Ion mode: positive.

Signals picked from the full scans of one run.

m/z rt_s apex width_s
156.968 632 9.1e0 3
100.509 632 2.8e1 19
169.978 632 1.4e1 10
158.000 633 1.2e1 4
155.976 633 3.6e0 4
113.015 633 1.6e1 28
477.278 634 2.6e1 8
492.272 634 1.5e1 9
143.963 634 1.7e1 3
515.319 634 1.2e1 3
153.987 634 7.1e0 6
114.975 635 8.1e0 5
540.316 635 4.1e0 5
163.991 635 4.1e0 8
452.237 636 7.1e0 3
109.016 636 4.1e0 5
111.983 636 2.0e1 10
243.891 636 7.1e0 3
128.953 637 4.2e1 21
101.513 637 5.2e0 6
144.975 637 6.1e0 5
574.258 637 3.0e0 5
101.071 638 1.4e1 3
145.931 638 9.4e0 3
309.216 638 9.1e0 4
117.931 638 5.1e0 4
114.020 638 4.1e0 7
130.012 638 9.4e0 5
695.403 639 1.2e1 6
269.167 639 3.0e0 5
112.520 640 1.2e1 6
452.247 640 8.1e0 6
102.507 640 3.0e0 7
115.966 641 2.2e1 16
102.036 641 4.1e0 5
114.973 642 9.1e0 9
303.889 642 8.1e0 2
101.503 642 4.1e0 3
730.277 642 3.7e1 8
367.151 642 2.2e1 10
140.995 642 1.5e1 4
130.004 642 1.0e1 3
124.959 643 6.1e0 4
213.887 643 5.1e0 2
204.972 643 4.8e0 4
694.389 643 3.4e1 8
700.372 643 8.1e0 2
113.514 643 4.1e0 4
102.027 644 7.1e0 6
117.936 645 5.1e0 4
393.104 645 3.0e0 5
178.990 645 3.0e0 4
101.506 645 3.0e0 3
699.358 646 3.3e1 3
145.932 646 8.1e0 4
149.028 646 4.1e0 5
426.265 646 4.1e0 4
519.146 646 3.0e0 4
730.293 646 3.9e1 5
261.226 646 1.8e1 3
303.881 646 9.1e0 4
142.989 646 7.5e0 7
393.104 646 3.0e0 5
241.883 647 2.1e1 3
103.956 647 3.0e0 5
367.145 648 2.4e1 9
154.991 648 2.0e1 4
111.984 648 1.8e1 14
112.516 648 1.6e1 8
138.980 648 9.1e0 2
348.154 648 5.1e0 4
126.958 648 4.1e0 3
112.524 649 1.4e1 6
102.127 649 7.1e0 2
117.962 649 9.3e0 13
100.962 649 3.0e0 3
146.993 650 3.0e0 3
131.535 650 3.0e0 5
163.994 650 5.1e0 4
140.942 650 3.0e0 6
127.964 651 5.1e0 5
171.995 651 1.0e1 4
199.990 651 8.1e0 4
187.969 651 4.1e0 3
159.968 652 1.2e1 13
236.943 652 8.1e0 5
101.508 652 7.1e0 3
184.984 654 2.9e1 8
154.990 654 1.3e1 5
114.978 655 6.1e0 5
432.866 655 4.1e0 7
144.989 656 1.1e1 4
243.884 656 6.1e0 5
101.506 656 5.5e0 4
254.933 656 3.0e0 4
115.962 657 1.9e1 6
169.975 657 1.4e1 4
153.121 657 3.0e0 5
111.980 658 2.0e1 6
156.966 658 1.5e1 3
113.015 658 1.5e1 11
147.929 658 3.0e0 4
130.966 658 3.2e1 10
184.988 658 2.8e1 8
145.959 659 1.3e1 5
125.968 659 6.1e0 4
145.952 659 1.6e1 4
146.978 659 4.1e0 5
100.013 660 9.9e0 7
178.984 660 3.0e0 3
127.974 660 6.1e0 5
213.881 660 4.1e0 5
110.520 660 4.1e0 5
110.017 661 3.6e1 19
199.979 661 3.0e0 7
108.961 661 3.0e0 6
128.952 662 4.2e1 11
111.519 662 2.4e1 24
241.884 662 2.0e1 3
172.001 662 1.0e1 7
143.959 662 2.0e1 7
109.022 662 4.1e0 5
505.251 663 1.8e1 3
253.909 663 3.0e0 6
141.960 663 4.3e1 8
139.989 663 3.9e1 9
223.982 663 6.1e0 4
101.012 663 5.1e0 6
275.871 664 4.1e0 4
110.019 664 3.3e1 7
112.967 664 8.1e0 5
124.959 664 3.0e0 4
182.975 665 1.7e1 3
167.983 665 6.1e0 3
157.001 665 6.8e0 4
110.021 666 3.6e1 11
137.960 666 8.1e0 6
165.989 666 4.1e0 5
149.013 666 4.1e0 5
112.517 666 1.9e1 8
617.250 666 5.1e0 5
114.017 666 3.0e0 3
117.959 667 1.0e1 7
117.930 667 6.1e0 3
101.964 667 4.1e0 6
635.194 667 1.4e1 8
100.016 667 1.2e1 4
452.233 667 9.1e0 4
144.985 667 8.1e0 4
110.521 667 5.1e0 4
111.980 668 1.4e1 4
187.956 668 3.0e0 5
633.210 668 1.3e1 5
242.892 668 6.6e0 6
633.194 669 1.4e1 5
101.008 669 5.1e0 4
256.920 669 4.1e0 4
182.201 669 3.0e0 6
111.875 669 3.0e0 3
128.953 670 3.3e1 6
117.956 670 1.0e1 3
223.987 670 8.1e0 9
110.518 670 5.1e0 4
580.280 670 1.5e1 10
635.216 671 1.5e1 3
159.964 672 1.6e1 12
140.956 672 8.3e0 4
100.008 672 5.9e0 2
287.634 672 4.1e0 5
112.516 672 1.6e1 6
101.503 672 8.1e0 6
366.376 672 7.1e0 4
139.991 673 3.3e1 5
184.986 673 2.4e1 4
112.089 673 3.0e0 2
579.288 673 3.9e1 9
157.998 673 1.3e1 7
110.017 674 3.5e1 5
112.960 674 1.4e1 10
130.006 674 6.1e0 4
505.248 674 1.6e1 3
125.972 674 5.1e0 5
127.972 674 4.1e0 5
100.013 675 1.1e1 10
260.882 675 3.0e0 4
128.949 676 2.4e1 5
337.276 676 1.2e1 4
114.969 676 7.1e0 4
139.987 676 3.2e1 3
169.980 676 1.4e1 6
130.015 676 7.2e0 2
156.974 677 1.3e1 5
279.220 677 3.0e0 3
558.157 677 1.5e1 5
527.233 677 1.4e1 3
261.219 677 1.3e1 5
140.995 678 2.1e1 16
143.962 678 2.6e1 5
334.243 678 2.0e1 4
110.521 678 7.1e0 6
559.165 679 1.2e1 3
274.856 679 5.1e0 3
562.262 679 5.1e0 6
114.017 680 6.1e0 6
561.312 680 6.1e0 4
287.128 681 4.1e0 4
144.976 682 1.1e1 4
130.010 682 8.1e0 4
490.255 682 6.1e0 4
287.633 682 1.5e1 3
635.208 682 1.2e1 4
110.514 682 5.1e0 4
128.955 683 3.4e1 14
141.957 683 3.2e1 5
101.008 684 8.1e0 7
158.003 684 1.1e1 3
562.173 684 5.1e0 4
169.978 685 1.4e1 4
199.983 685 6.1e0 4
184.983 686 2.8e1 10
130.966 687 2.7e1 15
101.073 687 9.1e0 4
261.226 687 2.4e1 3
117.957 687 1.1e1 4
128.952 689 2.4e1 5
505.259 689 1.0e1 5
126.968 690 7.1e0 4
115.964 690 2.4e1 4
480.298 690 9.7e0 3
288.630 690 6.1e0 5
229.043 690 5.1e0 4
139.988 691 3.7e1 13
261.221 691 2.6e1 3
469.232 691 2.1e1 6
114.972 691 9.1e0 3
110.518 691 7.1e0 6
471.249 691 6.1e0 4
497.305 691 1.7e1 4
165.991 691 1.0e1 8
470.228 691 7.1e0 5
598.284 691 7.1e0 5
482.315 691 3.0e0 4
144.991 692 8.2e0 5
479.297 692 4.2e1 6
182.971 692 2.2e1 5
287.625 692 1.0e1 3
101.511 693 7.1e0 5
112.513 693 1.9e1 5
143.962 694 2.4e1 7
112.518 694 1.6e1 7
101.073 694 1.0e1 2
117.958 694 9.1e0 5
469.231 696 1.6e1 6
141.000 696 1.5e1 4
469.242 696 1.8e1 4
108.966 696 5.1e0 7
101.004 697 4.1e0 4
128.951 697 3.3e1 4
125.972 697 6.1e0 5
143.959 698 3.1e1 5
100.014 698 1.2e1 5
101.065 698 1.0e1 4
111.520 699 3.7e1 16
279.237 699 3.0e1 5
471.256 699 6.2e0 3
146.982 700 4.1e0 8
522.309 700 3.8e1 5
287.636 700 6.1e0 4
525.394 701 6.1e0 4
560.165 701 6.1e0 7
113.017 701 2.0e1 6
140.998 702 2.4e1 3
309.035 702 3.0e0 3
143.963 702 2.7e1 4
579.276 703 2.9e1 3
258.888 703 1.1e1 4
101.505 703 6.4e0 6
560.165 703 6.1e0 7
496.339 703 2.0e1 9
288.632 703 4.1e0 4
144.982 704 1.1e1 5
110.950 704 4.1e0 4
139.991 704 3.7e1 23
354.268 704 1.4e1 8
100.018 705 1.1e1 4
165.985 705 1.1e1 5
142.990 706 1.1e1 6
103.959 706 6.1e0 2
145.924 706 5.5e0 5
415.219 706 4.1e0 4
1103.553 706 3.0e0 4
261.226 706 1.9e1 11
537.278 706 1.6e1 6
337.269 706 1.5e1 6
101.010 706 7.1e0 5
153.950 706 5.1e0 3
241.885 707 1.9e1 2
243.887 707 1.3e1 8
182.190 707 4.1e0 4
101.072 707 1.0e1 9
169.973 707 8.4e0 4
112.088 707 5.1e0 5
184.988 708 3.2e1 6
279.232 708 2.9e1 10
130.967 708 2.1e1 5
115.966 708 2.4e1 6
176.968 708 4.1e0 4
408.783 708 3.0e0 3
522.286 709 2.3e1 6
102.129 709 8.1e0 8
114.074 709 5.1e0 5
128.953 710 2.5e1 8
111.979 710 1.1e1 3
110.018 710 4.1e1 43
111.517 711 3.0e1 5
241.889 711 2.6e1 5
113.014 711 2.2e1 11
100.011 711 9.1e0 2
143.962 712 3.7e1 7
165.987 712 1.3e1 8
110.520 713 6.1e0 4
598.298 713 3.0e0 5
115.969 713 2.9e1 4
572.440 713 1.6e1 6
496.344 713 1.3e1 4
533.355 713 1.2e1 4
126.971 713 9.4e0 4
171.991 713 5.1e0 4
291.253 714 2.6e1 3
112.517 714 2.0e1 16
114.079 714 5.6e0 5
313.235 715 2.5e1 8
256.925 715 5.1e0 3
109.979 716 3.0e0 3
522.281 716 1.3e1 4
371.278 716 1.0e1 4
580.278 716 7.1e0 4
202.992 716 3.0e0 5
101.964 716 3.0e0 6
410.351 717 3.7e1 4
528.401 717 2.0e1 3
130.967 717 1.8e1 4
314.250 717 7.1e0 4
144.978 717 1.3e1 3
167.977 717 5.1e0 3
101.511 717 4.1e0 5
445.303 718 3.9e1 6
352.314 718 1.7e1 5
112.515 718 1.6e1 7
459.325 718 1.4e1 4
117.962 718 1.3e1 3
114.019 718 5.1e0 3
112.955 718 8.1e0 3
630.480 718 3.0e0 4
411.351 719 1.0e1 4
137.962 719 7.1e0 9
126.957 719 4.4e0 4
102.131 719 4.1e0 6
455.297 720 1.3e1 7
109.023 720 5.1e0 5
113.515 720 3.0e0 4
394.326 720 1.1e1 4
128.955 721 2.1e1 5
441.352 721 1.5e1 4
125.967 721 8.1e0 8
140.963 721 1.2e1 3
111.635 721 3.0e0 5
139.989 722 4.1e1 10
241.884 722 2.6e1 10
467.356 722 1.4e1 4
113.965 723 3.6e1 28
112.964 723 1.2e1 6
433.248 723 9.1e0 4
415.302 723 2.2e1 12
349.299 723 2.0e1 4
100.011 723 1.8e1 11
161.089 723 4.1e0 3
111.604 723 4.1e0 3
456.321 723 3.0e0 4
397.329 724 1.0e1 4
579.293 724 1.9e1 3
124.966 724 9.1e0 4
110.019 725 3.0e1 4
165.989 725 1.4e1 8
381.337 725 9.1e0 5
101.072 725 1.2e1 10
459.334 725 9.1e0 4
169.975 725 8.1e0 7
117.934 725 3.0e0 4
158.001 726 1.4e1 7
142.992 726 8.9e0 2
166.991 726 4.1e0 3
130.967 726 2.3e1 22
490.380 726 4.1e0 3
396.331 727 2.5e1 5
114.068 727 4.1e0 9
497.338 728 4.1e1 5
445.306 728 2.7e1 4
511.403 728 4.1e0 5
140.997 728 2.9e1 17
